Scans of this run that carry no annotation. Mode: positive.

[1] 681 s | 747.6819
m=745.5546 i=14, m=711.3788 i=30, m=710.3818 i=42, m=709.3801 i=100,
m=635.4488 i=4

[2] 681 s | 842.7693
m=787.5967 i=24, m=786.5934 i=75, m=785.5923 i=100, m=734.4847 i=43,
m=733.4825 i=67, m=731.5302 i=20, m=730.5272 i=24, m=674.4598 i=35,
m=673.4614 i=76, m=561.3347 i=26, m=430.9137 i=25, m=297.0960 i=31,
m=280.0903 i=18, m=279.0847 i=67, m=261.0671 i=18, m=235.0931 i=57,
m=226.9512 i=62, m=207.1001 i=23

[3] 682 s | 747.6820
m=745.5618 i=4, m=711.3781 i=30, m=710.3857 i=36, m=709.3805 i=100,
m=693.3478 i=6, m=635.4442 i=4

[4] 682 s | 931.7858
m=929.6913 i=71, m=928.6825 i=100, m=872.6399 i=27, m=871.6303 i=28,
m=868.6671 i=22, m=850.7194 i=19, m=608.4161 i=24, m=324.1082 i=29,
m=323.1103 i=91, m=320.8654 i=22, m=306.1063 i=21, m=305.0996 i=64,
m=287.0918 i=45, m=278.1150 i=19, m=259.0993 i=21, m=245.0784 i=18,
m=226.9488 i=22, m=185.0973 i=18

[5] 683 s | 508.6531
m=506.3184 i=29, m=505.5071 i=30, m=489.8225 i=37, m=470.3301 i=100,
m=469.3284 i=86, m=469.2655 i=37, m=453.7835 i=29, m=373.1331 i=30,
m=304.8158 i=32, m=299.7845 i=33, m=284.3328 i=32, m=284.2888 i=35,
m=256.2605 i=32, m=255.2311 i=37, m=243.2793 i=32, m=226.9516 i=73,
m=158.9613 i=32, m=154.1380 i=29

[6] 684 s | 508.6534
m=507.1512 i=16, m=506.5278 i=24, m=484.0731 i=17, m=469.3239 i=100,
m=442.2996 i=16, m=439.1454 i=24, m=409.1180 i=15, m=380.7836 i=15,
m=361.7718 i=15, m=312.7999 i=17, m=306.8864 i=21, m=284.2934 i=16,
m=282.3203 i=20, m=256.2961 i=20, m=254.3096 i=18, m=240.2603 i=15,
m=226.9572 i=28, m=150.0512 i=17

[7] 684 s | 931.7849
m=929.6800 i=100, m=928.6821 i=99, m=872.6246 i=23, m=871.6287 i=36,
m=816.5681 i=39, m=756.5508 i=31, m=728.7905 i=25, m=702.8517 i=24,
m=504.2331 i=24, m=362.9257 i=31, m=341.1223 i=26, m=324.1096 i=31,
m=323.1096 i=60, m=320.8672 i=26, m=305.1010 i=24, m=277.1092 i=35,
m=259.0874 i=27, m=226.9488 i=38

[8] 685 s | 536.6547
m=533.9133 i=22, m=509.5216 i=18, m=502.8900 i=18, m=492.5521 i=17,
m=469.3209 i=47, m=453.7805 i=28, m=404.9796 i=17, m=401.9573 i=20,
m=399.1671 i=27, m=334.8120 i=17, m=314.7432 i=22, m=285.2971 i=17,
m=284.2903 i=100, m=270.3321 i=17, m=268.3046 i=17, m=257.2609 i=18,
m=254.3039 i=24, m=254.2817 i=17

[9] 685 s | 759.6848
m=753.9911 i=28, m=714.4036 i=35, m=690.9986 i=29, m=649.4478 i=32,
m=648.4507 i=42, m=647.4488 i=69, m=633.5106 i=28, m=628.6210 i=29,
m=624.8571 i=28, m=624.7527 i=28, m=556.7506 i=41, m=535.3180 i=41,
m=472.9207 i=29, m=423.1910 i=46, m=391.9492 i=29, m=353.7920 i=27,
m=226.9498 i=100, m=159.9643 i=36

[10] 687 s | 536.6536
m=533.5407 i=54, m=533.3339 i=100, m=512.8783 i=66, m=501.3156 i=51,
m=472.7820 i=54, m=468.2362 i=47, m=381.8142 i=47, m=370.1945 i=47,
m=322.3552 i=57, m=285.2952 i=61, m=284.3256 i=62, m=284.2947 i=78,
m=270.3058 i=59, m=261.8974 i=52, m=256.2606 i=59, m=241.2690 i=55,
m=226.9501 i=48, m=166.0908 i=79

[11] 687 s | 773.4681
m=770.8325 i=12, m=635.8669 i=12, m=566.8903 i=11, m=500.9057 i=12,
m=498.9023 i=28, m=474.0790 i=20, m=473.0730 i=34, m=430.9125 i=23,
m=417.0071 i=18, m=401.2214 i=15, m=362.9258 i=41, m=345.1571 i=20,
m=289.1028 i=10, m=227.9591 i=10, m=226.9495 i=100, m=189.1634 i=14,
m=158.9638 i=50, m=139.8903 i=11

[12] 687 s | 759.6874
m=757.4619 i=46, m=741.4684 i=36, m=714.3912 i=36, m=648.4479 i=51,
m=647.4571 i=77, m=536.3237 i=40, m=535.3237 i=45, m=502.3812 i=34,
m=409.2119 i=37, m=391.2205 i=35, m=362.9129 i=48, m=284.9756 i=40,
m=265.9617 i=35, m=251.0989 i=41, m=227.1262 i=35, m=226.9462 i=100,
m=218.9262 i=47, m=216.9241 i=47

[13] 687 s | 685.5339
m=685.5411 i=47, m=683.4149 i=61, m=682.4112 i=81, m=634.8595 i=44,
m=510.2405 i=51, m=498.9121 i=44, m=459.1635 i=49, m=430.9109 i=100,
m=390.9331 i=67, m=362.9125 i=56, m=301.0611 i=53, m=297.2711 i=49,
m=281.9063 i=56, m=227.9578 i=55, m=226.9523 i=81, m=214.1496 i=78,
m=164.0808 i=45, m=158.9595 i=49

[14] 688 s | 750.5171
m=748.5748 i=6, m=747.5717 i=8, m=712.3793 i=18, m=711.3774 i=47,
m=710.3799 i=44, m=709.3782 i=100

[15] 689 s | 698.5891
m=696.6439 i=12, m=634.8708 i=9, m=567.8937 i=13, m=566.8871 i=26,
m=531.6273 i=10, m=498.8925 i=20, m=488.8231 i=10, m=430.9103 i=53,
m=415.1969 i=14, m=362.9679 i=21, m=362.9262 i=19, m=352.8884 i=11,
m=346.7873 i=9, m=312.2937 i=17, m=282.2830 i=9, m=226.9494 i=100,
m=222.9720 i=9, m=194.0690 i=11

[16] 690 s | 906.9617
m=904.5683 i=11, m=903.5574 i=12, m=842.6487 i=14, m=835.2435 i=9,
m=770.8548 i=17, m=702.8681 i=12, m=634.8705 i=36, m=608.7588 i=10,
m=592.2626 i=11, m=591.2578 i=17, m=498.9038 i=25, m=430.9151 i=18,
m=362.9283 i=13, m=248.1707 i=9, m=226.9491 i=100, m=198.9518 i=9,
m=159.9638 i=9, m=158.9604 i=15

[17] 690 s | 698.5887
m=697.0839 i=10, m=696.6629 i=38, m=643.5266 i=10, m=634.8735 i=13,
m=566.8877 i=37, m=498.8929 i=22, m=442.8188 i=10, m=430.9128 i=44,
m=394.8534 i=11, m=362.9267 i=33, m=320.9551 i=13, m=294.9438 i=17,
m=289.0975 i=10, m=226.9502 i=100, m=211.1857 i=13, m=173.1507 i=15,
m=167.1616 i=12, m=158.9637 i=17

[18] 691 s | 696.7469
m=678.6295 i=40, m=660.6304 i=33, m=549.3187 i=29, m=430.9175 i=48,
m=425.1343 i=27, m=366.8824 i=27, m=359.2304 i=34, m=312.2907 i=30,
m=301.7318 i=37, m=301.2964 i=28, m=284.8147 i=31, m=282.2733 i=39,
m=234.1628 i=32, m=231.0666 i=32, m=227.9520 i=39, m=226.9492 i=100,
m=177.1602 i=32, m=158.9647 i=51

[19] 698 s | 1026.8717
m=967.7214 i=45, m=966.7024 i=65, m=914.6078 i=31, m=908.3196 i=26,
m=733.2891 i=30, m=498.9121 i=43, m=495.5703 i=24, m=436.2026 i=24,
m=419.1733 i=30, m=418.1786 i=74, m=400.1760 i=31, m=372.1745 i=34,
m=362.9285 i=38, m=351.1056 i=47, m=317.0919 i=27, m=313.2745 i=25,
m=294.9388 i=25, m=226.9510 i=100

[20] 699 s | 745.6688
m=710.3785 i=20, m=709.3798 i=100, m=633.4312 i=5, m=521.3111 i=5,
m=226.9511 i=4

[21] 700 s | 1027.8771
m=969.7047 i=36, m=968.7436 i=41, m=967.7180 i=61, m=966.7091 i=45,
m=817.3510 i=32, m=712.4822 i=36, m=620.8657 i=31, m=566.9072 i=35,
m=494.5653 i=38, m=490.7971 i=33, m=430.9196 i=45, m=400.1708 i=83,
m=378.9149 i=36, m=352.1019 i=42, m=351.0953 i=53, m=328.1809 i=42,
m=320.1436 i=33, m=226.9516 i=100

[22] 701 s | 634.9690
m=633.4096 i=12, m=536.5848 i=10, m=500.8620 i=10, m=499.8973 i=9,
m=498.9068 i=11, m=496.9323 i=9, m=430.9125 i=57, m=362.9275 i=80,
m=331.1951 i=9, m=294.9370 i=17, m=289.9871 i=9, m=268.1542 i=9,
m=263.1555 i=9, m=226.9511 i=100, m=197.0986 i=10, m=159.9660 i=10,
m=158.9633 i=31, m=48.9875 i=11

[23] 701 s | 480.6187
m=478.5385 i=100, m=478.3034 i=68, m=465.5449 i=53, m=441.9249 i=60,
m=440.2780 i=76, m=310.3104 i=54, m=286.3148 i=60, m=271.1610 i=72,
m=256.2663 i=57, m=254.2820 i=51, m=248.9342 i=79, m=243.9376 i=54,
m=234.2268 i=56, m=184.8933 i=51

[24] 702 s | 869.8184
m=867.5778 i=16, m=831.2751 i=12, m=830.2826 i=16, m=804.8820 i=12,
m=770.8408 i=14, m=702.8726 i=18, m=634.8705 i=16, m=594.2805 i=16,
m=593.2697 i=42, m=592.2643 i=28, m=566.8886 i=31, m=533.2615 i=24,
m=430.9126 i=33, m=298.0923 i=11, m=279.0816 i=23, m=251.0835 i=11,
m=226.9495 i=100, m=158.9626 i=21

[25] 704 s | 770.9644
m=768.6298 i=22, m=702.8760 i=11, m=634.8729 i=19, m=566.8871 i=24,
m=544.3715 i=10, m=523.6123 i=10, m=500.9161 i=12, m=498.8979 i=47,
m=430.9113 i=41, m=425.3889 i=11, m=410.1954 i=10, m=392.2570 i=12,
m=362.9260 i=40, m=308.6647 i=9, m=227.9480 i=16, m=226.9489 i=100,
m=221.0411 i=11, m=158.9624 i=52

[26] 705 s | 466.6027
m=464.8714 i=35, m=464.5367 i=100, m=464.5024 i=34, m=463.5249 i=36,
m=463.3150 i=48, m=429.3639 i=48, m=249.1040 i=37, m=244.9780 i=35,
m=228.9571 i=61, m=226.9464 i=41, m=185.0071 i=36, m=177.0836 i=34,
m=158.9694 i=49

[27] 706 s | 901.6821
m=885.5484 i=14, m=884.5308 i=14, m=835.8231 i=10, m=835.0522 i=10,
m=731.9898 i=10, m=704.5638 i=11, m=702.8626 i=15, m=634.8748 i=35,
m=594.2941 i=10, m=579.2864 i=10, m=520.2482 i=10, m=504.2488 i=11,
m=430.9079 i=16, m=362.9289 i=39, m=320.8651 i=12, m=294.9417 i=11,
m=227.9644 i=10, m=226.9497 i=100

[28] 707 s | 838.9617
m=770.8470 i=15, m=733.4877 i=11, m=731.5250 i=20, m=730.5217 i=41,
m=702.8560 i=26, m=634.8708 i=16, m=567.9042 i=14, m=566.8875 i=25,
m=498.9028 i=16, m=430.9192 i=12, m=362.9240 i=37, m=297.0984 i=11,
m=294.9409 i=10, m=279.0854 i=12, m=251.0859 i=10, m=227.9544 i=10,
m=226.9507 i=100, m=158.9632 i=11

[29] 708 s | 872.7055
m=869.6807 i=26, m=868.6830 i=30, m=835.2839 i=16, m=830.2796 i=15,
m=779.6302 i=15, m=702.8575 i=32, m=634.8809 i=28, m=593.2765 i=32,
m=592.2634 i=19, m=590.3134 i=20, m=566.8676 i=44, m=498.9008 i=19,
m=430.9102 i=27, m=362.9231 i=54, m=297.0937 i=24, m=294.9386 i=32,
m=226.9494 i=100, m=158.9604 i=37

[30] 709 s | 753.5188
m=751.5768 i=5, m=749.5785 i=5, m=715.3752 i=4, m=714.3931 i=6,
m=713.3840 i=14, m=712.3809 i=43, m=711.3780 i=75, m=710.3848 i=62,
m=710.1644 i=4, m=709.3776 i=100, m=695.3387 i=10, m=693.3460 i=5,
m=637.4485 i=4, m=362.9226 i=9, m=226.9482 i=4, m=158.9608 i=4

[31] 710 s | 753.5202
m=750.5769 i=4, m=750.5067 i=4, m=749.5723 i=7, m=713.3931 i=7,
m=712.3796 i=34, m=711.3779 i=79, m=710.3808 i=60, m=709.3788 i=100,
m=695.3340 i=6, m=694.3544 i=7, m=693.3458 i=8, m=686.4495 i=5,
m=618.5296 i=4, m=420.1936 i=5, m=362.9241 i=4, m=226.9501 i=9

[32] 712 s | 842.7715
m=840.6323 i=33, m=786.5896 i=32, m=785.5902 i=84, m=733.4856 i=36,
m=731.5244 i=16, m=730.5193 i=16, m=674.4690 i=16, m=673.4656 i=52,
m=634.8779 i=15, m=566.8866 i=20, m=297.0966 i=36, m=280.0872 i=21,
m=279.0848 i=100, m=251.0918 i=15, m=235.0948 i=15, m=233.0784 i=17,
m=226.9501 i=35, m=207.0987 i=28

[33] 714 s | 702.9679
m=699.0073 i=15, m=566.8898 i=13, m=498.9039 i=27, m=431.9204 i=14,
m=430.9126 i=100, m=362.9234 i=28, m=346.1628 i=9, m=345.1674 i=10,
m=332.2310 i=9, m=298.9203 i=9, m=294.9386 i=9, m=249.0121 i=9,
m=227.9545 i=9, m=226.9503 i=68, m=184.0279 i=8, m=160.9625 i=13,
m=158.9619 i=49, m=151.0575 i=9

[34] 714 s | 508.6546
m=506.5589 i=100, m=505.5034 i=59, m=445.3319 i=59, m=401.3068 i=73,
m=392.8358 i=49, m=382.4092 i=55, m=354.1735 i=54, m=331.1147 i=84,
m=306.8764 i=64, m=306.3362 i=49, m=304.9862 i=52, m=284.2950 i=63,
m=282.3240 i=49, m=256.2640 i=48, m=252.8837 i=67, m=231.7838 i=54,
m=188.8733 i=58, m=158.0918 i=65

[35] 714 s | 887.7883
m=885.6792 i=47, m=826.5193 i=45, m=776.5280 i=72, m=775.5323 i=73,
m=663.4001 i=35, m=648.8958 i=36, m=591.3057 i=44, m=591.2610 i=59,
m=566.8804 i=36, m=552.5316 i=38, m=524.6136 i=39, m=424.2435 i=43,
m=420.8922 i=41, m=362.9221 i=53, m=300.1568 i=39, m=298.9249 i=40,
m=226.9501 i=91, m=158.9616 i=100

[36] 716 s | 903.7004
m=901.5480 i=13, m=772.8728 i=12, m=771.8495 i=12, m=770.8458 i=49,
m=702.8661 i=27, m=661.3090 i=12, m=635.8791 i=13, m=634.8739 i=38,
m=592.2640 i=10, m=566.8926 i=16, m=498.8966 i=16, m=430.9195 i=17,
m=362.9265 i=34, m=228.9521 i=13, m=227.9561 i=13, m=226.9484 i=100,
m=159.9690 i=10, m=158.9617 i=31

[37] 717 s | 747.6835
m=745.5582 i=20, m=744.0557 i=5, m=711.3803 i=43, m=710.3828 i=39,
m=709.3796 i=100, m=694.3671 i=4, m=693.3567 i=6, m=635.4488 i=11,
m=634.4335 i=7, m=633.4365 i=10, m=494.5652 i=6, m=226.9453 i=8

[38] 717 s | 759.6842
m=757.4969 i=38, m=757.0434 i=69, m=727.4924 i=34, m=686.4561 i=35,
m=650.4654 i=53, m=648.4464 i=44, m=647.4509 i=100, m=627.3489 i=38,
m=535.3223 i=96, m=523.5916 i=41, m=522.6237 i=34, m=423.1868 i=34,
m=422.8880 i=41, m=420.8808 i=34, m=277.1348 i=34, m=226.9526 i=99,
m=216.9195 i=58, m=187.9446 i=35

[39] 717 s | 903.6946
m=901.5287 i=26, m=885.5416 i=11, m=838.8525 i=9, m=770.8503 i=13,
m=768.3936 i=9, m=702.8664 i=23, m=660.7984 i=9, m=634.8801 i=17,
m=493.2647 i=9, m=430.9081 i=18, m=362.9217 i=48, m=352.9052 i=12,
m=294.9363 i=19, m=261.8556 i=9, m=226.9852 i=10, m=226.9505 i=100,
m=226.8024 i=9, m=158.9615 i=27

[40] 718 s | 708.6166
m=705.4771 i=6, m=705.4216 i=11, m=664.4562 i=22, m=663.4508 i=54,
m=609.3748 i=6, m=608.3931 i=8, m=607.3887 i=12, m=553.3342 i=14,
m=552.3384 i=12, m=551.3268 i=55, m=505.1316 i=5, m=496.2664 i=32,
m=495.2634 i=100, m=440.2035 i=15, m=439.2012 i=20, m=383.1396 i=6,
m=362.9254 i=6, m=226.9525 i=12

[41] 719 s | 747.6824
m=745.5566 i=25, m=711.3787 i=25, m=710.3807 i=46, m=709.3774 i=100,
m=708.2632 i=4, m=694.3316 i=5, m=693.3471 i=13, m=685.4361 i=6,
m=653.3137 i=4, m=636.4530 i=5, m=635.4411 i=10, m=633.4244 i=15,
m=523.3190 i=4, m=430.9130 i=4, m=411.1820 i=4, m=363.9212 i=4,
m=239.2263 i=4, m=226.9465 i=14

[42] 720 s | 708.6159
m=665.4628 i=6, m=664.4555 i=17, m=663.4515 i=59, m=608.3928 i=7,
m=607.3882 i=11, m=553.3343 i=5, m=552.3286 i=18, m=551.3271 i=69,
m=497.2821 i=5, m=496.2668 i=28, m=495.2641 i=100, m=440.2060 i=8,
m=439.2044 i=20, m=383.1376 i=6, m=226.9514 i=4, m=158.9609 i=5

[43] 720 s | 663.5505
m=661.4710 i=22, m=607.3827 i=70, m=557.8900 i=20, m=551.3330 i=23,
m=497.2726 i=24, m=496.2657 i=36, m=495.2615 i=100, m=440.2047 i=34,
m=439.2033 i=67, m=383.1366 i=24, m=362.9238 i=67, m=347.1762 i=20,
m=314.6748 i=20, m=226.9476 i=41, m=223.1239 i=21, m=159.0813 i=20,
m=158.9604 i=47, m=132.9882 i=18

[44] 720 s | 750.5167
m=748.5728 i=10, m=747.5736 i=23, m=746.5590 i=15, m=713.3832 i=9,
m=712.3772 i=25, m=711.3760 i=62, m=710.3806 i=54, m=709.3804 i=100,
m=694.3584 i=7, m=693.3469 i=15, m=687.4340 i=6, m=686.4385 i=27,
m=685.4335 i=48, m=635.4471 i=7, m=634.4211 i=9, m=523.3197 i=6,
m=430.9008 i=6, m=226.9518 i=11

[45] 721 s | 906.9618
m=903.5629 i=20, m=845.5978 i=8, m=770.8507 i=20, m=703.8566 i=10,
m=702.8668 i=17, m=685.4301 i=10, m=634.8751 i=32, m=575.2609 i=8,
m=566.8858 i=11, m=498.8875 i=9, m=436.9174 i=8, m=430.9074 i=19,
m=362.9239 i=26, m=249.1619 i=8, m=243.1505 i=8, m=241.1019 i=7,
m=226.9500 i=100, m=158.9645 i=13

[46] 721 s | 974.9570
m=913.6687 i=17, m=840.8486 i=11, m=838.8250 i=9, m=702.8647 i=17,
m=686.4467 i=24, m=685.4317 i=10, m=634.8743 i=15, m=566.8870 i=11,
m=498.9027 i=11, m=430.9118 i=32, m=362.9247 i=29, m=315.1901 i=12,
m=313.1741 i=16, m=311.2513 i=11, m=310.1291 i=11, m=309.1292 i=13,
m=294.9402 i=13, m=226.9507 i=100

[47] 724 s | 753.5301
m=712.3834 i=46, m=711.3782 i=100, m=710.3838 i=60, m=709.3782 i=78,
m=699.7883 i=7, m=695.3578 i=7, m=694.3537 i=7, m=693.3455 i=14,
m=687.4408 i=13, m=686.4366 i=35, m=685.4320 i=63, m=654.3286 i=8,
m=622.9542 i=7, m=535.1870 i=7, m=506.9185 i=8, m=311.1023 i=7,
m=226.9482 i=13, m=94.0679 i=7

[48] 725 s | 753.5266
m=713.3746 i=11, m=712.3800 i=15, m=711.3783 i=88, m=710.3837 i=74,
m=710.2741 i=7, m=709.3776 i=100, m=695.3499 i=9, m=694.3455 i=7,
m=686.4351 i=24, m=685.4343 i=31, m=533.1085 i=7, m=498.9609 i=7,
m=471.1519 i=7, m=447.9045 i=9, m=243.9360 i=7, m=227.9577 i=7,
m=226.9504 i=10, m=158.9635 i=7

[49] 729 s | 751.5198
m=749.6916 i=11, m=748.7692 i=16, m=747.7617 i=20, m=712.5621 i=27,
m=711.5630 i=77, m=710.5587 i=44, m=709.5591 i=100, m=686.6093 i=16,
m=685.6058 i=31, m=653.4752 i=8, m=635.6132 i=8, m=522.4446 i=8,
m=448.0140 i=7, m=419.1844 i=7, m=363.0100 i=10, m=331.2880 i=7,
m=229.0256 i=7, m=227.0054 i=10

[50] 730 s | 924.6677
m=646.3967 i=32, m=645.3947 i=100, m=627.3741 i=15, m=595.3350 i=21,
m=585.3474 i=16, m=575.5607 i=16, m=570.3737 i=14, m=569.3527 i=23,
m=567.0314 i=15, m=551.3428 i=56, m=499.0303 i=16, m=486.4782 i=16,
m=431.0146 i=17, m=363.0209 i=25, m=263.1906 i=18, m=242.9802 i=19,
m=227.0082 i=38, m=159.0025 i=16

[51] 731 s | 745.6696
m=744.0469 i=11, m=741.6057 i=11, m=711.9028 i=14, m=711.3806 i=12,
m=710.3834 i=11, m=709.3868 i=100, m=686.4037 i=11, m=635.4473 i=40,
m=634.4390 i=21, m=633.4370 i=51, m=522.3084 i=16, m=521.3072 i=39,
m=472.9140 i=14, m=430.9157 i=15, m=335.1514 i=14, m=298.0684 i=11,
m=226.9545 i=12, m=98.0630 i=13

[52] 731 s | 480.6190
m=478.4842 i=100, m=478.2340 i=59, m=465.3648 i=48, m=445.7785 i=43,
m=418.2971 i=41, m=381.2942 i=40, m=379.9585 i=53, m=363.2360 i=46,
m=302.9849 i=40, m=256.3000 i=74, m=256.2762 i=40, m=225.1096 i=53,
m=210.1122 i=41, m=197.0791 i=51

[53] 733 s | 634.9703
m=633.4188 i=12, m=632.3931 i=8, m=631.3680 i=6, m=566.8849 i=9,
m=499.9225 i=5, m=498.9037 i=28, m=431.9260 i=7, m=430.9125 i=82,
m=363.9303 i=12, m=362.9234 i=97, m=354.6529 i=5, m=315.1099 i=5,
m=294.9760 i=6, m=294.9420 i=13, m=227.9505 i=11, m=226.9514 i=100,
m=158.9621 i=27, m=56.0448 i=5

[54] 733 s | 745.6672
m=743.5445 i=25, m=710.3775 i=46, m=709.3814 i=99, m=664.7787 i=28,
m=635.4384 i=38, m=634.4351 i=35, m=633.4382 i=100, m=524.3215 i=37,
m=521.2997 i=42, m=495.5636 i=25, m=494.5662 i=33, m=371.1749 i=25,
m=330.2386 i=26, m=316.0681 i=24, m=243.9358 i=25, m=226.9481 i=96,
m=158.9638 i=27, m=156.9926 i=25

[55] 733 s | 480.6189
m=475.6939 i=69, m=475.2469 i=100, m=435.3835 i=68, m=422.2533 i=75,
m=414.9847 i=61, m=398.3298 i=64, m=387.6772 i=71, m=369.1914 i=61,
m=322.8659 i=63, m=277.9070 i=63, m=258.2638 i=69, m=256.2623 i=63,
m=254.2844 i=73, m=243.2854 i=85, m=240.2580 i=83, m=226.9489 i=90,
m=158.9663 i=78, m=107.9659 i=80

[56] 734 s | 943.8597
m=943.8490 i=9, m=941.6870 i=60, m=940.6791 i=100, m=881.6671 i=14,
m=880.6655 i=11, m=832.5955 i=17, m=831.5809 i=17, m=829.5641 i=8,
m=828.5586 i=9, m=634.8658 i=7, m=430.9071 i=11, m=408.4197 i=7,
m=375.1591 i=8, m=330.1683 i=8, m=278.1439 i=9, m=227.9527 i=7,
m=226.9462 i=21, m=158.9598 i=9

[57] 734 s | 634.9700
m=633.4168 i=21, m=600.8751 i=8, m=566.8815 i=17, m=499.8960 i=12,
m=498.8965 i=11, m=431.9090 i=16, m=430.9097 i=79, m=363.9272 i=9,
m=362.9211 i=100, m=346.2711 i=8, m=294.9311 i=20, m=282.3272 i=9,
m=254.2794 i=10, m=226.9485 i=81, m=209.0496 i=10, m=159.9594 i=10,
m=158.9615 i=62, m=90.9775 i=9

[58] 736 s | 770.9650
m=767.6743 i=6, m=767.4979 i=8, m=634.8762 i=16, m=567.8936 i=5,
m=566.8936 i=13, m=498.8962 i=44, m=497.3471 i=5, m=432.9041 i=6,
m=430.9137 i=27, m=406.2208 i=6, m=362.9255 i=27, m=355.2035 i=6,
m=267.9673 i=6, m=244.9549 i=6, m=226.9504 i=100, m=173.1978 i=6,
m=158.9619 i=30, m=108.0878 i=6

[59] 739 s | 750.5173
m=748.7663 i=20, m=748.0387 i=7, m=747.7570 i=20, m=746.9588 i=7,
m=713.4994 i=7, m=712.5628 i=14, m=711.5538 i=71, m=710.5612 i=41,
m=709.5569 i=100, m=685.6198 i=10, m=639.5141 i=7, m=635.6059 i=9,
m=584.5578 i=7, m=494.6924 i=10, m=363.0291 i=9, m=298.3242 i=6,
m=227.0073 i=15, m=159.0043 i=11

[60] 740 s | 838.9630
m=771.0472 i=25, m=728.6730 i=7, m=704.0525 i=7, m=703.0403 i=46,
m=693.6756 i=6, m=651.6429 i=9, m=635.0347 i=20, m=569.0317 i=8,
m=568.0399 i=8, m=567.0359 i=60, m=499.0287 i=15, m=431.0218 i=20,
m=363.0171 i=33, m=297.1718 i=12, m=279.1546 i=9, m=228.0058 i=9,
m=227.0074 i=100, m=159.0044 i=18

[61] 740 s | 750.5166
m=748.7643 i=27, m=748.0234 i=8, m=747.7603 i=22, m=712.5649 i=34,
m=711.5593 i=41, m=710.5593 i=34, m=709.6678 i=7, m=709.5584 i=100,
m=695.4984 i=8, m=693.5164 i=21, m=685.6007 i=13, m=580.0343 i=8,
m=545.0650 i=7, m=302.9113 i=8, m=227.0073 i=17, m=207.1140 i=7,
m=159.0010 i=6, m=146.1503 i=7

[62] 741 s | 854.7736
m=742.5209 i=82, m=719.8547 i=49, m=719.6300 i=45, m=718.6266 i=44,
m=713.5053 i=35, m=702.8597 i=55, m=630.3934 i=43, m=498.9147 i=33,
m=420.8867 i=33, m=401.1413 i=34, m=388.8598 i=32, m=362.9226 i=85,
m=331.2394 i=31, m=319.2054 i=39, m=281.0260 i=33, m=226.9512 i=100,
m=200.9456 i=31, m=181.1191 i=34

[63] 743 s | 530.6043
m=528.5517 i=28, m=527.3450 i=13, m=496.3076 i=14, m=482.5354 i=12,
m=469.8842 i=12, m=463.8637 i=12, m=462.3860 i=12, m=392.8097 i=13,
m=382.4184 i=12, m=362.9249 i=24, m=326.8922 i=13, m=294.9382 i=12,
m=242.9095 i=12, m=227.9975 i=13, m=227.9494 i=13, m=226.9499 i=100,
m=179.2301 i=13, m=158.9633 i=45

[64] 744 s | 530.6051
m=528.5540 i=37, m=504.4640 i=17, m=488.4604 i=10, m=453.9177 i=11,
m=452.2359 i=12, m=431.9210 i=11, m=394.3301 i=10, m=259.9246 i=10,
m=257.8559 i=12, m=234.9376 i=11, m=227.9527 i=11, m=226.9831 i=11,
m=226.9513 i=100, m=162.9439 i=13, m=158.9606 i=32, m=157.9875 i=11,
m=117.0721 i=11, m=73.9493 i=13

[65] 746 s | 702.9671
m=701.4088 i=9, m=634.8710 i=8, m=586.9428 i=8, m=566.8947 i=37,
m=531.3932 i=8, m=498.9046 i=20, m=431.9124 i=19, m=430.9148 i=91,
m=388.3534 i=8, m=364.9606 i=10, m=362.9253 i=22, m=312.7453 i=8,
m=227.9512 i=14, m=227.0280 i=9, m=226.9511 i=100, m=165.1590 i=8,
m=158.9644 i=27, m=90.9738 i=9

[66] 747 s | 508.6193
m=506.6828 i=100, m=506.2729 i=46, m=506.0893 i=44, m=502.0583 i=48,
m=491.3496 i=43, m=469.9548 i=47, m=464.0403 i=51, m=459.9246 i=57,
m=452.0063 i=48, m=295.0295 i=48, m=284.1917 i=48, m=257.3230 i=44,
m=256.0761 i=48, m=227.0370 i=44, m=174.8520 i=43, m=149.1644 i=49,
m=135.0851 i=43, m=110.1304 i=69

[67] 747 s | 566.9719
m=530.6623 i=11, m=499.0166 i=7, m=496.4279 i=8, m=432.0273 i=8,
m=431.0233 i=31, m=364.0224 i=8, m=363.0183 i=100, m=350.3484 i=7,
m=295.1677 i=8, m=295.0126 i=22, m=252.9419 i=7, m=229.0208 i=8,
m=228.0085 i=8, m=227.0083 i=87, m=201.0044 i=8, m=160.0024 i=7,
m=159.0032 i=45, m=150.9444 i=10

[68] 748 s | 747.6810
m=745.7500 i=38, m=745.2390 i=10, m=745.0528 i=11, m=745.0029 i=12,
m=712.5656 i=18, m=711.5566 i=59, m=710.5656 i=40, m=709.5633 i=100,
m=695.5331 i=12, m=693.5205 i=27, m=654.5241 i=10, m=653.4830 i=12,
m=635.6135 i=11, m=495.6947 i=11, m=431.0210 i=14, m=363.0208 i=15,
m=335.1484 i=17, m=228.0127 i=14

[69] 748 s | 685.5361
m=682.9398 i=32, m=680.0345 i=38, m=617.6617 i=57, m=616.2595 i=31,
m=530.6678 i=31, m=512.9537 i=34, m=475.0464 i=37, m=415.3050 i=38,
m=402.9372 i=38, m=368.9983 i=31, m=366.9947 i=31, m=273.2105 i=31,
m=229.0203 i=31, m=227.0106 i=100, m=215.1544 i=31, m=178.1387 i=33,
m=159.0030 i=74, m=51.9867 i=31

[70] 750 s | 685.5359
m=683.5688 i=29, m=682.6378 i=29, m=665.4318 i=31, m=641.6317 i=30,
m=546.5185 i=29, m=451.4052 i=43, m=411.2397 i=29, m=403.2473 i=31,
m=362.9472 i=29, m=346.9560 i=31, m=346.7855 i=27, m=343.1482 i=29,
m=331.1766 i=39, m=327.3234 i=28, m=314.3126 i=35, m=268.9726 i=39,
m=226.9524 i=100, m=158.9590 i=29

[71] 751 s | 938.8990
m=881.6689 i=23, m=880.6578 i=38, m=831.5867 i=13, m=770.8605 i=19,
m=769.5548 i=14, m=702.8669 i=17, m=634.8821 i=22, m=566.8979 i=16,
m=526.9827 i=13, m=498.8959 i=13, m=447.9009 i=14, m=430.9105 i=37,
m=374.1639 i=19, m=362.9267 i=36, m=346.1580 i=12, m=243.9351 i=16,
m=226.9517 i=100, m=158.9641 i=31

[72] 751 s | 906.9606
m=906.9471 i=8, m=838.9604 i=16, m=771.9737 i=11, m=770.9614 i=33,
m=702.9597 i=27, m=634.9699 i=29, m=566.9717 i=18, m=537.4003 i=8,
m=498.9675 i=30, m=430.9799 i=32, m=362.9787 i=42, m=340.9012 i=10,
m=310.3448 i=9, m=294.9778 i=13, m=229.0171 i=8, m=226.9833 i=100,
m=158.9846 i=29, m=132.8957 i=8

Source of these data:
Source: Cyanobacteria
Instrument: maXis
Preparation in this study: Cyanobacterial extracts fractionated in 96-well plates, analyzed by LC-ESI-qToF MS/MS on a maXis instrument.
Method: LC-ESI-qToF MS/MS, maXis
Title: Cyanobacteria
Repository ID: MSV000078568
